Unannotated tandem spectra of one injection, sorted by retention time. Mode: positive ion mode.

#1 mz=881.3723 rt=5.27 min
<mz_values>336.003 392.065 393.068 448.128 449.131 535.188 549.209 577.235 578.241 593.193 622.231 623.234 640.242 684.268</mz_values>
<intensity_values>14 100 12 85 11 9 10 8 11 10 90 20 10 20</intensity_values>

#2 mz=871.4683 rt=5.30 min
<mz_values>210.037 394.198 395.201 436.208 437.212 438.224 439.227 448.129 456.235 457.238 458.240</mz_values>
<intensity_values>2 16 2 1 1 100 16 1 6 4 2</intensity_values>

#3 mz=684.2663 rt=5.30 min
<mz_values>215.127 223.144 285.029 314.187 326.055 535.188 549.209 563.219 577.235 578.242 593.194 604.220 622.232 623.235</mz_values>
<intensity_values>35 7 11 15 16 16 16 8 13 13 16 7 100 25</intensity_values>

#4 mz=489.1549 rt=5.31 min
<mz_values>278.982 293.992 334.995 336.003 337.006 345.016 350.055 374.055 391.057 392.065 393.068 419.089 448.128 449.131</mz_values>
<intensity_values>3 2 3 20 2 9 4 6 2 100 12 2 80 12</intensity_values>

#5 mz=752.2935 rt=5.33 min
<mz_values>287.164 336.003 392.065 393.068 438.223 448.128 449.131 526.188 540.167 554.183 555.189 556.193</mz_values>
<intensity_values>2 3 18 2 2 16 2 4 3 18 100 22</intensity_values>

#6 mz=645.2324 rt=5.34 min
<mz_values>278.982 280.050 334.996 336.003 337.007 345.016 350.055 374.055 391.061 392.065 393.068 419.089 448.128 449.131</mz_values>
<intensity_values>2 1 2 14 1 5 2 4 1 89 9 2 100 12</intensity_values>

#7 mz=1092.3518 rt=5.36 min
<mz_values>278.982 334.995 336.003 345.016 350.055 374.055 390.070 392.065 393.068 419.089 446.132 447.135 448.128 449.131</mz_values>
<intensity_values>2 2 16 6 2 4 2 93 9 2 2 1 100 11</intensity_values>

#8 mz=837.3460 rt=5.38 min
<mz_values>336.003 345.016 362.066 392.065 393.068 438.224 439.227 448.128 449.131 523.200 550.212 578.206 596.217 640.242</mz_values>
<intensity_values>14 5 4 94 13 14 15 100 17 7 18 11 6 7</intensity_values>

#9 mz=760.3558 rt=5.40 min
<mz_values>336.003 345.015 346.012 348.137 368.078 392.065 393.068 426.131 448.128 449.131 456.234 545.242 680.186 698.198</mz_values>
<intensity_values>10 4 4 5 9 78 10 4 100 17 6 5 3 6</intensity_values>

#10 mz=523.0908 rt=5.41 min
<mz_values>345.005 346.012 362.007 363.014 397.024 402.039 411.014 424.010 428.018 439.034 466.020 467.029 468.031 523.091</mz_values>
<intensity_values>4 4 12 4 4 2 7 3 4 2 5 56 7 100</intensity_values>

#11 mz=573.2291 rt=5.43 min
<mz_values>163.072 165.088 195.099 255.065 271.060 287.070 315.066 316.070 357.038 375.049 435.140 465.151 466.154 541.203</mz_values>
<intensity_values>37 100 61 9 58 31 32 15 8 14 10 79 11 10</intensity_values>

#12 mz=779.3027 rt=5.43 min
<mz_values>138.055 336.003 345.016 350.055 374.055 391.057 392.065 393.068 448.128 449.131 538.175 539.178 582.240 779.305</mz_values>
<intensity_values>3 12 5 4 4 3 97 11 100 14 25 5 5 4</intensity_values>

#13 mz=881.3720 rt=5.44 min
<mz_values>336.003 392.065 393.068 448.128 449.131 535.188 549.208 577.234 578.242 593.193 622.231 623.234 640.242 684.268</mz_values>
<intensity_values>13 90 11 73 12 10 12 12 11 13 100 23 11 25</intensity_values>

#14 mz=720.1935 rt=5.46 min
<mz_values>333.203 362.007 392.065 397.024 411.014 424.010 428.018 448.128 449.130 466.021 467.029 468.032 523.091 524.094</mz_values>
<intensity_values>2 4 7 1 3 1 2 8 1 3 35 5 100 19</intensity_values>

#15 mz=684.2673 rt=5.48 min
<mz_values>337.159 369.184 394.044 395.050 425.127 469.153 549.218 561.212 576.226 604.222 605.224 622.231 623.236 666.258</mz_values>
<intensity_values>86 21 40 21 40 64 22 17 25 75 19 100 26 62</intensity_values>

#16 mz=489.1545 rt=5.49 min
<mz_values>180.101 278.982 334.995 336.003 345.015 350.055 363.026 374.055 391.058 392.065 393.068 419.089 448.127 449.131</mz_values>
<intensity_values>2 3 3 21 9 4 2 6 2 100 11 2 81 11</intensity_values>

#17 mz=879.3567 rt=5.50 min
<mz_values>326.055 336.003 392.065 393.068 448.128 449.131 511.187 535.188 537.209 595.208 620.225 638.226 639.231 682.252</mz_values>
<intensity_values>5 14 100 12 94 14 6 7 8 14 6 46 17 17</intensity_values>

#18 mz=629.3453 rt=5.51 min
<mz_values>177.088 178.092 198.113 207.098 208.102 253.140 269.135 283.151 284.153 301.161 302.163 315.177 432.117 539.177</mz_values>
<intensity_values>95 3 2 100 4 5 5 61 4 17 1 4 1 1</intensity_values>

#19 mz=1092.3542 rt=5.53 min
<mz_values>278.981 334.994 336.003 345.016 350.055 374.055 390.069 392.065 393.068 419.089 446.132 447.135 448.128 449.131</mz_values>
<intensity_values>2 2 16 6 2 4 2 93 10 2 2 1 100 12</intensity_values>

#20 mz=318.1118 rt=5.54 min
<mz_values>81.070 95.085 229.074 236.057 254.069 272.080 273.084 277.085 290.091 295.096 299.200 300.266 313.107 318.113</mz_values>
<intensity_values>4 3 3 4 11 100 6 7 29 28 3 4 4 6</intensity_values>

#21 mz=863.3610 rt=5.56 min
<mz_values>278.982 334.995 336.003 345.016 350.055 374.055 391.061 392.065 393.068 419.090 448.128 449.131 489.155 576.226</mz_values>
<intensity_values>2 2 14 5 2 4 1 89 9 2 100 12 1 1</intensity_values>

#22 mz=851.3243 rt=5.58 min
<mz_values>334.995 336.003 337.006 345.016 350.055 374.055 392.065 393.068 419.093 419.175 420.171 448.128 449.131 610.194</mz_values>
<intensity_values>2 12 1 4 2 3 79 12 2 17 3 100 19 3</intensity_values>

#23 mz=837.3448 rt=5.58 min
<mz_values>336.003 345.016 374.055 378.050 392.066 393.068 419.175 420.173 421.174 434.112 448.128 449.131 596.216 640.242</mz_values>
<intensity_values>13 5 3 3 87 15 8 9 5 4 100 21 4 12</intensity_values>

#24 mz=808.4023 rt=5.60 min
<mz_values>152.034 152.070 170.081 196.060 358.200 386.195 387.199 392.066 404.206 405.159 405.210 419.175 420.173 448.128</mz_values>
<intensity_values>3 2 3 6 5 12 7 8 7 4 3 100 18 8</intensity_values>

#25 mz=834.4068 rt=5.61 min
<mz_values>336.003 345.016 363.112 374.055 390.071 392.065 419.175 420.169 420.219 438.224 446.133 448.128 594.203 638.228</mz_values>
<intensity_values>6 3 2 2 4 46 100 11 4 5 5 59 2 1</intensity_values>

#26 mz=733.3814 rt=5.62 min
<mz_values>184.073 192.026 336.156 337.160 392.067 402.203 418.196 419.173 420.215 421.218 448.129</mz_values>
<intensity_values>1 15 97 12 1 2 2 16 100 14 1</intensity_values>

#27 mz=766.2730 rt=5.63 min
<mz_values>336.003 336.156 345.016 374.055 392.065 393.068 448.128 449.131 452.240 496.180 524.173 525.179 569.169 570.172</mz_values>
<intensity_values>12 4 4 3 85 10 100 15 3 2 3 8 16 3</intensity_values>

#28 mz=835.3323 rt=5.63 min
<mz_values>336.003 345.016 374.056 390.071 392.066 393.068 419.175 420.170 448.128 449.131 550.214 594.202 626.190 638.227</mz_values>
<intensity_values>13 5 4 3 89 9 28 5 100 13 3 4 4 10</intensity_values>

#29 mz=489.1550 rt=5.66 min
<mz_values>278.982 280.049 293.992 334.995 336.003 337.006 345.016 350.055 374.055 392.065 393.068 419.089 448.128 449.131</mz_values>
<intensity_values>3 2 2 3 21 2 9 4 6 100 12 2 83 12</intensity_values>

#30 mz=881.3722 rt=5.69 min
<mz_values>336.003 392.066 393.068 448.128 449.132 549.210 577.234 578.242 593.192 622.231 623.234 640.242 666.258 684.267</mz_values>
<intensity_values>14 99 21 82 21 12 12 16 11 100 25 27 19 18</intensity_values>

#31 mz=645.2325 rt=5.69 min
<mz_values>278.982 334.995 336.003 337.006 345.016 350.055 363.026 374.055 391.059 392.066 393.068 419.089 448.128 449.131</mz_values>
<intensity_values>2 3 17 1 7 3 2 5 1 100 10 2 97 12</intensity_values>

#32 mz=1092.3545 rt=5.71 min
<mz_values>278.982 334.995 336.003 345.015 350.054 374.055 390.069 392.065 393.068 419.089 446.132 447.135 448.127 449.130</mz_values>
<intensity_values>2 2 14 6 2 4 2 86 8 2 2 1 100 11</intensity_values>

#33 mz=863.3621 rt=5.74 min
<mz_values>119.085 278.982 311.044 334.995 336.003 345.016 350.055 374.055 391.058 392.065 393.068 419.089 448.128 449.131</mz_values>
<intensity_values>3 2 6 2 13 6 2 4 2 88 12 2 100 16</intensity_values>

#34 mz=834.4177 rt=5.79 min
<mz_values>192.026 362.102 363.111 392.065 418.198 419.175 420.219 421.219 437.192 438.195 448.128</mz_values>
<intensity_values>9 1 2 5 1 100 58 9 62 8 6</intensity_values>

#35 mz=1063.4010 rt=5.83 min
<mz_values>336.003 345.016 362.103 363.112 392.065 393.069 419.175 420.175 448.128 449.131</mz_values>
<intensity_values>3 1 1 3 18 2 100 9 21 2</intensity_values>

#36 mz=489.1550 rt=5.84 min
<mz_values>278.982 280.050 293.993 334.995 336.003 337.006 345.016 350.055 374.055 392.065 393.068 419.089 448.128 449.131</mz_values>
<intensity_values>3 2 2 3 21 2 9 4 6 100 11 2 85 13</intensity_values>

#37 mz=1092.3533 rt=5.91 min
<mz_values>278.982 334.995 336.003 345.016 350.055 374.055 390.071 391.068 392.065 393.068 419.089 446.132 448.128 449.131</mz_values>
<intensity_values>2 2 15 6 2 4 2 1 91 9 2 2 100 12</intensity_values>

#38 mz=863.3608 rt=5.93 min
<mz_values>336.003 345.016 374.055 392.065 393.068 448.128 449.131 535.188 549.214 550.211 565.210 604.221 622.231 666.258</mz_values>
<intensity_values>14 5 3 96 18 100 22 7 4 4 6 4 13 10</intensity_values>

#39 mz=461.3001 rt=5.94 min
<mz_values>119.085 120.089 135.080 210.037 210.112 269.190 282.110 370.237 380.221 398.232 406.081 420.096 420.214 421.217</mz_values>
<intensity_values>11 3 3 11 6 4 4 6 5 9 9 3 100 19</intensity_values>

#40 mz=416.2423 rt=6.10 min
<mz_values>74.060 102.055 120.065 152.034 173.132 188.055 200.091 213.163 251.179 271.205 297.184 398.229 398.268 416.240</mz_values>
<intensity_values>47 75 88 53 55 100 75 50 53 86 47 80 53 69</intensity_values>

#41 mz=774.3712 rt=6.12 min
<mz_values>113.059 336.003 345.016 350.056 374.056 382.094 383.097 392.065 393.068 419.089 448.128 449.131 545.240 559.257</mz_values>
<intensity_values>2 10 4 2 3 21 2 86 10 2 100 14 3 4</intensity_values>

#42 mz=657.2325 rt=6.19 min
<mz_values>334.995 336.003 345.016 350.055 374.055 392.065 393.068 405.073 419.089 448.128 449.131 460.128 461.133 657.232</mz_values>
<intensity_values>2 11 4 2 3 86 8 2 2 100 13 6 2 5</intensity_values>

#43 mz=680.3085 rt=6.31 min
<mz_values>270.042 364.071 412.156 421.141 438.143 440.188 448.127 465.131 466.133 483.206 609.260 610.263 637.292 680.309</mz_values>
<intensity_values>11 14 41 15 22 13 11 100 13 10 96 17 29 46</intensity_values>

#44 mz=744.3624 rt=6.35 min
<mz_values>278.096 307.282 308.294 319.098 332.142 336.003 345.015 374.054 392.066 393.068 448.128 449.131 475.202 529.246</mz_values>
<intensity_values>2 2 2 3 10 11 3 3 80 9 100 14 2 5</intensity_values>

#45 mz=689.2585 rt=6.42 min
<mz_values>336.003 348.003 392.066 393.069 404.066 405.073 406.081 436.092 448.128 449.132 460.128 461.134 492.154 493.157</mz_values>
<intensity_values>14 14 99 10 25 14 12 17 100 15 18 11 78 12</intensity_values>

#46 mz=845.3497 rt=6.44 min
<mz_values>278.982 334.995 336.003 345.016 350.055 374.055 391.063 392.066 393.068 419.089 447.137 448.128 449.131 489.155</mz_values>
<intensity_values>1 1 11 4 1 3 1 81 8 1 1 100 13 2</intensity_values>

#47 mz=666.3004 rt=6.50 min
<mz_values>350.055 398.140 407.125 412.158 424.128 425.129 434.112 451.115 452.117 469.151 595.245 596.248 623.277 666.294</mz_values>
<intensity_values>12 16 16 24 29 18 12 100 13 37 94 18 27 53</intensity_values>

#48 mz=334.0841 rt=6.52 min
<mz_values>152.034 158.974 163.148 164.151 188.055 189.059 205.120 270.042 288.052 293.058 294.061 305.193 311.068 334.084</mz_values>
<intensity_values>6 8 10 13 12 9 14 56 59 100 9 13 22 44</intensity_values>

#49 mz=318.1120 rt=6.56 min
<mz_values>60.045 95.085 121.065 236.058 254.069 272.080 273.083 277.086 278.145 286.180 290.091 295.096 296.099 318.112</mz_values>
<intensity_values>11 4 5 5 12 100 7 9 12 6 30 37 4 9</intensity_values>

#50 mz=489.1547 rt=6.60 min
<mz_values>177.088 180.102 278.982 334.994 336.003 345.016 350.055 374.055 391.057 392.066 393.068 448.128 449.131 489.155</mz_values>
<intensity_values>2 2 3 3 19 9 4 5 3 100 12 79 12 3</intensity_values>

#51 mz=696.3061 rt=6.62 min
<mz_values>268.026 412.158 435.084 438.140 463.115 464.120 465.131 607.246 608.248 625.256 635.277 653.286 678.295 696.300</mz_values>
<intensity_values>29 36 35 30 51 30 100 86 20 72 18 22 29 64</intensity_values>

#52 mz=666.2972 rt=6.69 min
<mz_values>350.055 398.141 407.125 412.157 424.128 433.102 434.111 451.115 452.118 469.147 595.245 596.249 623.277 666.296</mz_values>
<intensity_values>11 11 14 25 23 11 11 100 11 11 86 19 26 45</intensity_values>

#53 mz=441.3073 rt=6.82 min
<mz_values>69.070 81.070 83.085 95.085 107.085 119.085 121.101 147.116 167.079 168.083 173.096 299.200 423.288 441.307</mz_values>
<intensity_values>4 3 2 3 2 6 2 3 95 3 3 3 3 100</intensity_values>

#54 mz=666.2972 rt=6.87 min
<mz_values>350.055 407.125 412.156 424.128 433.103 434.111 440.188 451.115 452.118 469.147 595.245 596.249 623.276 666.294</mz_values>
<intensity_values>11 15 28 25 10 11 10 100 11 10 98 19 28 44</intensity_values>

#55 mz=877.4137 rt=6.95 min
<mz_values>364.071 392.065 412.157 438.143 448.128 465.131 483.206 607.246 609.260 610.263 637.291 662.299 680.309 681.312</mz_values>
<intensity_values>23 62 22 52 76 75 22 17 74 16 19 45 100 25</intensity_values>

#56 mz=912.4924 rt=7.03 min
<mz_values>410.141 412.156 430.167 484.213 485.219 501.217 502.224 525.240 697.312 769.385 841.441 842.445 869.474 912.488</mz_values>
<intensity_values>21 85 32 100 19 43 65 35 25 17 61 20 21 67</intensity_values>

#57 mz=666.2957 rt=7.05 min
<mz_values>184.073 350.055 407.126 412.156 424.128 433.103 434.112 440.188 451.115 452.118 595.245 596.249 623.276 666.295</mz_values>
<intensity_values>41 13 15 31 27 11 12 12 100 12 98 20 29 48</intensity_values>

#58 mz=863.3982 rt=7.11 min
<mz_values>378.050 392.065 412.156 424.128 434.112 438.143 448.128 451.115 465.131 595.245 609.259 662.300 666.294 680.309</mz_values>
<intensity_values>69 45 36 59 100 39 48 68 55 71 47 35 96 66</intensity_values>

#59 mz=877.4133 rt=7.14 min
<mz_values>364.071 392.065 412.156 438.144 448.128 465.131 483.206 607.245 609.260 610.264 637.291 662.299 680.309 681.312</mz_values>
<intensity_values>22 57 23 58 80 75 20 16 74 17 20 47 100 26</intensity_values>

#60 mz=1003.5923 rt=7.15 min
<mz_values>364.071 412.156 421.141 438.143 440.188 442.203 465.131 466.133 483.205 609.260 610.263 637.291 680.309 681.312</mz_values>
<intensity_values>8 26 8 14 8 7 64 7 6 89 17 26 100 22</intensity_values>

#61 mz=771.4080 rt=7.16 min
<mz_values>184.073 281.058 336.004 351.100 352.193 377.200 392.066 393.069 448.128 449.131 474.260 487.224 574.305 575.308</mz_values>
<intensity_values>6 15 12 6 6 16 100 12 99 15 5 6 77 18</intensity_values>

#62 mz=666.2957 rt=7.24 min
<mz_values>322.061 350.055 407.125 412.156 424.128 433.102 434.112 440.188 451.115 452.118 595.245 596.248 623.276 666.294</mz_values>
<intensity_values>10 12 15 35 28 12 12 10 100 13 92 20 26 45</intensity_values>

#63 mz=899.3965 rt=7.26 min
<mz_values>364.071 412.156 421.141 438.143 440.188 458.164 465.131 466.134 609.260 610.263 637.292 680.309 681.312 899.394</mz_values>
<intensity_values>11 35 10 21 11 12 77 12 100 19 28 86 18 18</intensity_values>

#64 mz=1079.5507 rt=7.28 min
<mz_values>364.071 412.156 421.141 438.143 440.188 465.131 466.134 483.206 609.260 610.263 637.292 662.299 680.309 681.313</mz_values>
<intensity_values>8 30 10 17 10 71 9 9 93 17 26 9 100 21</intensity_values>

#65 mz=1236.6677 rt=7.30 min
<mz_values>394.168 412.178 413.182 430.189 435.194 436.197 456.205 681.318 749.380 750.383 793.407 794.410 837.432 838.435</mz_values>
<intensity_values>49 100 9 8 40 5 5 4 60 12 89 18 32 7</intensity_values>

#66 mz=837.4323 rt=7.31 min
<mz_values>201.164 230.033 394.168 395.171 412.179 413.182 430.190 435.195 436.198 749.380 750.384 793.407 794.411 837.432</mz_values>
<intensity_values>6 5 51 7 100 15 9 42 7 26 9 28 11 6</intensity_values>

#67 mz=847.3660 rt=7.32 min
<mz_values>175.148 201.163 336.003 345.016 392.065 393.068 432.096 448.128 449.132 476.123 477.126 487.114 606.238 650.263</mz_values>
<intensity_values>6 12 14 5 94 11 15 100 17 30 5 5 12 8</intensity_values>

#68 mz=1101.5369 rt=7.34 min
<mz_values>236.089 360.192 380.219 434.265 465.127 470.110 628.218 632.250 672.244 703.299 704.302 842.390 860.400 861.402</mz_values>
<intensity_values>13 4 9 7 4 4 7 5 5 100 20 4 35 9</intensity_values>

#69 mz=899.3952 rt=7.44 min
<mz_values>364.071 412.156 421.141 438.144 440.188 442.203 465.131 466.134 609.260 610.263 637.292 680.309 681.313 899.387</mz_values>
<intensity_values>10 35 11 22 11 9 81 12 100 23 29 88 21 15</intensity_values>

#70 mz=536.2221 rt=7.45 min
<mz_values>184.169 307.262 325.273 408.125 409.138 410.141 411.144 451.168 453.171 454.167 455.171 472.178 495.194 496.198</mz_values>
<intensity_values>2 5 5 19 6 49 8 7 2 100 16 10 36 7</intensity_values>

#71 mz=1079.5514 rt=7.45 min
<mz_values>364.071 412.156 421.141 438.143 440.188 465.131 466.134 483.206 609.260 610.263 637.292 662.299 680.309 681.312</mz_values>
<intensity_values>9 29 9 18 10 73 8 8 92 16 27 9 100 20</intensity_values>

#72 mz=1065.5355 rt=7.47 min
<mz_values>407.125 412.156 424.128 434.112 440.188 451.115 452.117 483.207 595.245 596.248 623.276 648.284 666.294 667.298</mz_values>
<intensity_values>9 28 17 8 7 69 7 7 98 17 27 9 100 22</intensity_values>

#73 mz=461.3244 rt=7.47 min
<mz_values>57.070 69.070 83.085 95.085 125.132 143.070 145.065 159.080 273.184 365.283 420.213 425.305 443.316 461.328</mz_values>
<intensity_values>17 100 35 17 18 41 17 22 19 45 17 58 30 53</intensity_values>

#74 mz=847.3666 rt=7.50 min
<mz_values>175.148 201.163 336.003 345.016 350.055 392.065 393.068 432.096 448.128 449.133 476.123 477.126 606.237 650.263</mz_values>
<intensity_values>7 14 14 6 6 100 11 19 90 16 33 6 14 9</intensity_values>

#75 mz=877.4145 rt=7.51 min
<mz_values>232.094 364.071 392.065 412.155 438.143 448.128 465.131 483.205 607.244 609.260 637.291 662.299 680.309 681.312</mz_values>
<intensity_values>16 24 67 24 68 85 76 24 18 75 22 44 100 26</intensity_values>

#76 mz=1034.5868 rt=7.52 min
<mz_values>364.071 412.156 421.141 438.143 440.188 442.203 465.131 466.134 609.260 610.263 637.292 662.298 680.309 681.312</mz_values>
<intensity_values>7 25 7 15 9 6 64 6 88 15 25 6 100 17</intensity_values>

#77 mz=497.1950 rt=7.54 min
<mz_values>170.154 219.067 240.016 284.042 307.058 412.141 430.151 446.145 456.168 457.169 469.162 474.177 475.180 497.196</mz_values>
<intensity_values>63 13 21 28 9 26 12 20 100 16 9 73 10 63</intensity_values>

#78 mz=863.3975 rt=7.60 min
<mz_values>378.050 392.065 424.128 434.112 438.143 448.128 451.115 465.130 595.246 609.260 648.283 662.300 666.294 680.309</mz_values>
<intensity_values>49 49 66 84 39 56 67 36 73 33 49 26 100 46</intensity_values>

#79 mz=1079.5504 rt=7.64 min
<mz_values>412.156 421.141 438.143 440.188 442.203 465.131 466.134 483.205 609.260 610.263 637.292 662.299 680.309 681.312</mz_values>
<intensity_values>28 9 17 9 8 70 9 9 92 18 26 9 100 25</intensity_values>

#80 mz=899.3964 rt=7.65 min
<mz_values>364.071 412.156 421.141 438.143 440.188 442.204 465.131 466.134 609.260 610.263 637.292 680.309 681.312 899.389</mz_values>
<intensity_values>10 38 13 23 12 10 89 11 100 20 30 92 22 18</intensity_values>

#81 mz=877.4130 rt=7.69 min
<mz_values>364.071 392.065 412.156 438.144 448.128 465.131 483.206 607.245 609.260 610.263 637.291 662.300 680.310 681.312</mz_values>
<intensity_values>21 60 25 63 78 73 22 17 66 15 19 46 100 24</intensity_values>

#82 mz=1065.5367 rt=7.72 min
<mz_values>350.055 407.125 412.156 424.128 440.188 451.115 452.117 483.207 595.245 596.249 623.277 648.284 666.295 667.298</mz_values>
<intensity_values>7 9 25 17 8 71 8 8 97 17 28 9 100 24</intensity_values>

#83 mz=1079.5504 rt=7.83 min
<mz_values>364.071 412.156 421.141 438.143 440.188 465.131 466.134 483.205 609.260 610.263 637.292 662.300 680.309 681.312</mz_values>
<intensity_values>8 29 9 18 9 74 8 9 93 16 27 9 100 21</intensity_values>

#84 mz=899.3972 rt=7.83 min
<mz_values>412.156 421.141 438.143 440.189 442.203 465.131 484.213 485.222 609.260 610.263 637.292 680.309 681.312 899.387</mz_values>
<intensity_values>36 11 20 11 10 80 10 9 100 21 29 91 21 19</intensity_values>

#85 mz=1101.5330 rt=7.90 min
<mz_values>236.089 360.193 380.219 434.265 465.126 470.109 628.219 632.250 672.244 703.299 704.302 842.388 860.400 861.404</mz_values>
<intensity_values>12 4 8 7 3 4 7 4 5 100 19 4 38 10</intensity_values>

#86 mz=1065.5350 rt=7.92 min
<mz_values>135.080 350.055 407.125 412.156 424.128 440.188 451.115 595.245 596.249 623.276 648.285 666.295 667.298 1065.539</mz_values>
<intensity_values>12 7 9 23 18 8 69 94 16 27 9 100 21 8</intensity_values>

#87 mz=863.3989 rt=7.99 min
<mz_values>378.050 392.065 424.128 434.112 438.143 448.128 451.115 465.130 483.207 595.245 609.261 648.284 666.295 680.310</mz_values>
<intensity_values>47 48 64 81 31 50 67 37 26 70 36 51 100 45</intensity_values>

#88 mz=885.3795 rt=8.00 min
<mz_values>398.141 412.156 424.129 426.133 451.115 465.131 470.156 595.245 596.249 609.261 623.277 666.295 667.296 680.309</mz_values>
<intensity_values>20 46 23 26 77 59 27 100 22 60 28 78 23 54</intensity_values>

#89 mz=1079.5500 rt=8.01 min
<mz_values>364.071 412.156 421.141 438.143 440.188 465.131 466.134 483.205 609.260 610.263 637.292 662.300 680.309 681.313</mz_values>
<intensity_values>8 32 10 19 9 77 9 10 99 17 27 9 100 21</intensity_values>

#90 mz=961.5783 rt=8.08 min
<mz_values>135.080 364.071 412.156 421.141 438.144 440.188 442.202 465.131 483.205 609.260 610.263 637.291 680.309 681.312</mz_values>
<intensity_values>17 7 26 8 16 7 7 73 7 99 18 29 100 18</intensity_values>

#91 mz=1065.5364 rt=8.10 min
<mz_values>398.141 407.126 412.156 424.128 434.112 440.188 451.115 452.117 595.245 596.248 623.276 648.284 666.295 667.299</mz_values>
<intensity_values>8 8 21 18 7 7 67 7 93 17 27 10 100 19</intensity_values>

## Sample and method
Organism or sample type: Alternaria
MS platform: Q Exactive
Sample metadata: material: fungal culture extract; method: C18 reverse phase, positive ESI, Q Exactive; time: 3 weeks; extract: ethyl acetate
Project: Chemical and Genetic Fungal Diversity
